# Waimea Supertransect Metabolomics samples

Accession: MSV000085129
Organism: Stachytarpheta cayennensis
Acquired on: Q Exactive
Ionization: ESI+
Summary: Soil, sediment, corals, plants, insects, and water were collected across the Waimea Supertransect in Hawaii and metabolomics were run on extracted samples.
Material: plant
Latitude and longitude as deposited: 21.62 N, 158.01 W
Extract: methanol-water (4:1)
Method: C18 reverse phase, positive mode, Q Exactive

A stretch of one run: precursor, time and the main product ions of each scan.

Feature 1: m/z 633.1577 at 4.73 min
```
633.157 (100)
601.132 (36)
589.165 (15)
349.074 (4)
396.790 (3)
189.055 (3)
442.658 (3)
106.850 (3)
100.058 (3)
106.114 (3)
229.047 (3)
92.043 (3)
178.939 (3)
```

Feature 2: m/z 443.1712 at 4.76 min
```
235.094 (100)
231.063 (16)
443.167 (14)
393.096 (7)
199.037 (6)
205.050 (5)
379.081 (4)
```

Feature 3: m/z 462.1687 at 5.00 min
```
207.065 (100)
175.039 (28)
193.049 (24)
147.044 (11)
353.102 (4)
325.107 (3)
```

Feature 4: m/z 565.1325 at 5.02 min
```
181.049 (100)
335.056 (24)
223.060 (23)
351.050 (22)
411.071 (19)
565.136 (18)
383.075 (17)
355.081 (17)
379.044 (17)
323.055 (15)
173.024 (9)
309.730 (9)
343.079 (8)
195.065 (8)
353.066 (8)
291.027 (7)
289.919 (7)
295.060 (7)
```

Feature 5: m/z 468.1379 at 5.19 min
```
468.134 (100)
436.108 (40)
424.145 (33)
380.154 (20)
392.118 (19)
261.071 (8)
262.077 (6)
229.046 (6)
230.051 (5)
404.082 (4)
348.128 (3)
314.070 (3)
436.052 (3)
391.115 (2)
360.093 (2)
245.042 (2)
313.064 (2)
260.065 (2)
```

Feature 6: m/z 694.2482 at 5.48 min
```
207.065 (100)
205.049 (51)
175.039 (25)
193.050 (22)
309.713 (6)
384.190 (5)
348.918 (4)
332.671 (4)
93.995 (4)
```

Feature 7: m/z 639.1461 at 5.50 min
```
229.047 (100)
228.039 (83)
227.031 (57)
433.087 (18)
434.097 (12)
485.664 (4)
207.066 (4)
228.998 (4)
207.033 (3)
```

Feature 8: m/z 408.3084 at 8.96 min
```
250.177 (100)
81.019 (80)
94.027 (35)
266.171 (26)
164.105 (20)
221.175 (19)
178.120 (19)
150.089 (16)
192.136 (12)
206.152 (12)
136.073 (9)
108.043 (8)
248.162 (7)
236.163 (6)
309.694 (6)
309.733 (5)
75.937 (4)
248.123 (4)
```

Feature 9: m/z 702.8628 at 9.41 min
```
226.951 (100)
158.964 (79)
90.977 (56)
362.925 (17)
226.973 (7)
632.427 (5)
294.940 (5)
461.901 (5)
315.278 (4)
343.814 (4)
```

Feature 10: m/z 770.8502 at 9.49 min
```
226.951 (100)
158.964 (60)
90.977 (48)
362.926 (13)
430.913 (7)
226.973 (7)
309.708 (4)
580.060 (4)
127.871 (3)
122.132 (3)
```

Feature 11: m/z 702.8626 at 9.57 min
```
226.951 (100)
158.964 (65)
90.977 (55)
362.925 (11)
```

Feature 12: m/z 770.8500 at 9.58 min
```
226.951 (100)
158.964 (65)
90.977 (57)
362.925 (13)
430.911 (5)
```

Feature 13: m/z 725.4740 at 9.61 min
```
725.474 (100)
495.346 (33)
253.119 (21)
91.946 (3)
108.986 (3)
606.524 (3)
681.621 (3)
567.680 (3)
269.757 (3)
338.903 (3)
206.915 (3)
```

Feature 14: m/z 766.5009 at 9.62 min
```
725.475 (100)
253.120 (17)
495.340 (16)
725.353 (6)
412.214 (4)
687.337 (4)
483.070 (4)
432.321 (4)
349.184 (3)
467.504 (3)
273.912 (3)
167.124 (3)
617.774 (3)
178.821 (3)
```

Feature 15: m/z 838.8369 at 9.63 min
```
226.951 (100)
158.964 (64)
90.977 (48)
362.927 (14)
430.914 (7)
```

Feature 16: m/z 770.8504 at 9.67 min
```
226.951 (100)
158.964 (73)
90.977 (58)
362.926 (13)
430.913 (5)
```

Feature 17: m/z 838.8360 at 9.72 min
```
226.951 (100)
158.964 (65)
90.977 (40)
362.926 (20)
430.912 (14)
294.939 (5)
```

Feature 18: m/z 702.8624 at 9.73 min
```
226.951 (100)
158.964 (68)
90.977 (60)
362.926 (13)
294.938 (4)
```

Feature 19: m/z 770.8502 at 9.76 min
```
226.951 (100)
158.964 (69)
90.977 (61)
362.925 (13)
430.913 (5)
```

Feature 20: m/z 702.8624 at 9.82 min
```
226.951 (100)
158.964 (63)
90.977 (52)
362.926 (12)
```

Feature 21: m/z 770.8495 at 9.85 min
```
226.951 (100)
158.964 (68)
90.977 (54)
362.927 (13)
430.912 (5)
```

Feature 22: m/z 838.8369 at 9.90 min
```
226.951 (100)
158.964 (66)
90.977 (49)
362.928 (17)
430.913 (11)
```

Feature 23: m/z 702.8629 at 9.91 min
```
226.951 (100)
158.964 (64)
90.977 (53)
362.926 (13)
430.914 (3)
```

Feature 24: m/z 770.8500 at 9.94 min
```
226.951 (100)
158.964 (68)
90.977 (61)
362.926 (14)
430.914 (5)
```

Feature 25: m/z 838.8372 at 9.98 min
```
226.951 (100)
158.964 (70)
90.977 (47)
362.926 (18)
430.914 (11)
294.939 (3)
```

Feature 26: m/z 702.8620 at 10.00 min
```
226.951 (100)
158.964 (67)
90.977 (48)
362.925 (13)
```

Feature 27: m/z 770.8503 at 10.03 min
```
226.951 (100)
158.964 (62)
90.977 (53)
362.926 (13)
430.913 (5)
294.939 (4)
```

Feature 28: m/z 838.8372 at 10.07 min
```
226.951 (100)
158.964 (64)
90.977 (46)
362.925 (17)
430.914 (10)
294.939 (3)
```

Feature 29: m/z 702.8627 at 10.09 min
```
226.951 (100)
158.964 (71)
90.977 (55)
362.926 (12)
294.939 (3)
```

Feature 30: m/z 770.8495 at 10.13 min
```
226.951 (100)
158.964 (66)
90.977 (53)
362.926 (15)
430.912 (5)
```

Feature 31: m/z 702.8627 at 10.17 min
```
226.951 (100)
158.964 (70)
90.977 (50)
362.926 (14)
```

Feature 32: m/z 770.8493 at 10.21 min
```
226.951 (100)
158.964 (67)
90.977 (54)
362.926 (12)
430.912 (5)
```

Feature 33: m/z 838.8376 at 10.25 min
```
226.951 (100)
158.964 (59)
90.977 (43)
362.927 (18)
430.913 (11)
226.929 (5)
```

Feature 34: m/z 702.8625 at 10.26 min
```
226.951 (100)
158.964 (67)
90.977 (63)
362.926 (15)
294.939 (3)
```

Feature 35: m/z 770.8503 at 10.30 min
```
226.951 (100)
158.964 (67)
90.977 (54)
362.927 (13)
430.915 (5)
```

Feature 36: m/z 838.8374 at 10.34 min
```
226.951 (100)
158.964 (66)
90.977 (50)
362.926 (18)
430.912 (10)
```

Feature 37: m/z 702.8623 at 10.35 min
```
226.951 (100)
158.964 (61)
90.977 (59)
362.927 (12)
```

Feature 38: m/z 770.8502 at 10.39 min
```
226.951 (100)
158.964 (69)
90.977 (58)
362.924 (11)
430.914 (5)
294.938 (4)
```

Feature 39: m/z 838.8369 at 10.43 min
```
226.951 (100)
158.964 (65)
90.977 (46)
362.926 (20)
430.915 (11)
```

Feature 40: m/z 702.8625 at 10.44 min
```
226.951 (100)
158.964 (66)
90.977 (54)
362.926 (12)
```

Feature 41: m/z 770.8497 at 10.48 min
```
226.951 (100)
158.964 (71)
90.977 (56)
362.926 (12)
430.915 (4)
```

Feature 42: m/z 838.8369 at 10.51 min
```
226.951 (100)
158.964 (70)
90.977 (50)
362.926 (18)
430.916 (10)
```

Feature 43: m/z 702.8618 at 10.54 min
```
226.951 (100)
158.964 (69)
90.977 (49)
362.926 (13)
```

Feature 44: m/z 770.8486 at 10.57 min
```
226.951 (100)
158.964 (57)
90.977 (53)
362.926 (15)
430.911 (7)
```

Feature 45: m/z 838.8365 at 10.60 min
```
226.951 (100)
158.964 (59)
90.977 (48)
362.925 (19)
430.914 (7)
```

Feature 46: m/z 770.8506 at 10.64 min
```
226.951 (100)
158.964 (67)
90.977 (52)
362.928 (13)
430.913 (7)
```

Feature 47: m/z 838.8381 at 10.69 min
```
226.951 (100)
158.964 (64)
90.977 (46)
362.926 (19)
430.913 (9)
294.938 (3)
```

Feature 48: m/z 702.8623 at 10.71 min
```
226.951 (100)
158.964 (67)
90.977 (57)
362.926 (13)
```

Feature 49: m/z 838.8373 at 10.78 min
```
226.951 (100)
158.964 (71)
90.977 (53)
362.924 (17)
430.912 (12)
807.841 (5)
571.149 (4)
294.936 (4)
654.669 (4)
474.867 (4)
236.992 (3)
650.085 (3)
181.976 (3)
195.818 (3)
```

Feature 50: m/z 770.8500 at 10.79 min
```
226.951 (100)
158.964 (60)
90.977 (56)
362.926 (14)
226.929 (5)
430.914 (4)
```

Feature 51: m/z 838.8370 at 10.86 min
```
226.951 (100)
158.964 (58)
90.977 (43)
362.926 (15)
430.912 (6)
684.146 (4)
309.707 (4)
391.356 (4)
302.799 (3)
116.944 (3)
```

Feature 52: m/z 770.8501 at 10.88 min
```
226.951 (100)
158.964 (69)
90.977 (55)
362.926 (16)
430.910 (4)
309.689 (4)
402.836 (3)
```

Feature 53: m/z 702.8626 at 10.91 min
```
226.951 (100)
158.964 (57)
90.977 (44)
362.926 (12)
294.939 (3)
430.909 (3)
```

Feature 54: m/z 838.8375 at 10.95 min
```
226.951 (100)
158.964 (63)
90.977 (39)
362.926 (14)
430.912 (10)
226.972 (7)
309.714 (6)
294.940 (5)
137.856 (5)
309.682 (5)
332.675 (4)
```

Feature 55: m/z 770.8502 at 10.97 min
```
226.951 (100)
158.964 (56)
90.977 (53)
362.927 (14)
309.692 (4)
673.100 (4)
294.939 (4)
505.404 (3)
```

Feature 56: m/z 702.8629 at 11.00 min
```
226.951 (100)
158.964 (62)
90.977 (51)
362.926 (13)
294.939 (4)
```

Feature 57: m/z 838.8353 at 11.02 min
```
226.951 (100)
158.964 (68)
90.977 (49)
430.916 (10)
362.928 (10)
775.577 (10)
309.704 (7)
772.759 (6)
708.990 (6)
79.101 (5)
108.020 (5)
80.086 (5)
```

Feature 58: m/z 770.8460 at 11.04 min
```
226.951 (100)
158.964 (71)
90.977 (54)
362.926 (14)
137.836 (5)
173.929 (5)
92.895 (4)
```

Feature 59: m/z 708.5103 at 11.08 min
```
495.266 (100)
551.329 (58)
607.391 (56)
439.203 (49)
383.141 (32)
663.453 (26)
327.077 (18)
309.688 (5)
174.198 (4)
```

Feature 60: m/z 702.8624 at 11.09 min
```
226.951 (100)
158.964 (68)
90.977 (51)
362.923 (11)
294.938 (5)
```

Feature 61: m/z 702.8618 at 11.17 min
```
226.951 (100)
158.964 (65)
90.977 (54)
362.926 (16)
```

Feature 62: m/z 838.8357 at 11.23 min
```
226.951 (100)
158.964 (59)
90.977 (42)
362.926 (17)
430.913 (8)
676.035 (5)
365.091 (5)
786.278 (5)
544.791 (5)
802.784 (5)
266.098 (5)
429.366 (5)
189.205 (4)
```

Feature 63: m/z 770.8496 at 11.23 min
```
226.951 (100)
158.964 (68)
90.977 (56)
362.927 (20)
430.915 (7)
226.973 (6)
294.938 (5)
734.006 (4)
573.551 (4)
```

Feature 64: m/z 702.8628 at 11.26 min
```
226.951 (100)
158.964 (68)
90.977 (61)
362.925 (16)
```

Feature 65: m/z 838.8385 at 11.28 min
```
226.951 (100)
158.964 (67)
90.977 (52)
362.924 (14)
430.916 (12)
326.343 (5)
91.946 (5)
368.942 (5)
128.893 (5)
272.835 (4)
107.904 (4)
```

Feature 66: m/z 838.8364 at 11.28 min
```
226.951 (100)
158.964 (62)
90.977 (40)
362.924 (12)
430.913 (7)
309.674 (6)
285.849 (5)
230.288 (5)
235.805 (5)
94.952 (4)
97.102 (4)
```

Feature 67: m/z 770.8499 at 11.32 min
```
226.951 (100)
158.964 (69)
90.977 (56)
362.927 (13)
430.913 (5)
309.700 (3)
```

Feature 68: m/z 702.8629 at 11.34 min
```
226.951 (100)
158.964 (63)
90.977 (52)
362.926 (10)
```

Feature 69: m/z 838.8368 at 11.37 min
```
226.951 (100)
158.964 (61)
90.977 (47)
362.927 (15)
430.913 (8)
624.265 (5)
360.332 (4)
316.715 (4)
529.458 (4)
526.832 (4)
629.533 (4)
```

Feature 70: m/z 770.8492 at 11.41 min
```
226.951 (100)
158.964 (67)
90.977 (57)
362.925 (14)
430.915 (4)
```

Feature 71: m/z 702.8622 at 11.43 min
```
226.951 (100)
158.964 (68)
90.977 (52)
362.926 (12)
294.939 (4)
```

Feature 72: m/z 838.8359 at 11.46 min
```
226.951 (100)
158.964 (63)
90.977 (53)
362.927 (15)
430.912 (7)
701.104 (4)
212.965 (4)
155.112 (3)
387.060 (3)
180.785 (3)
223.831 (3)
```

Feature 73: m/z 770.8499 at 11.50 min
```
226.951 (100)
158.964 (55)
90.977 (50)
362.924 (12)
430.916 (5)
```

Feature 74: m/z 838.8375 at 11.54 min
```
226.951 (100)
158.964 (66)
90.977 (51)
362.926 (18)
430.915 (7)
```
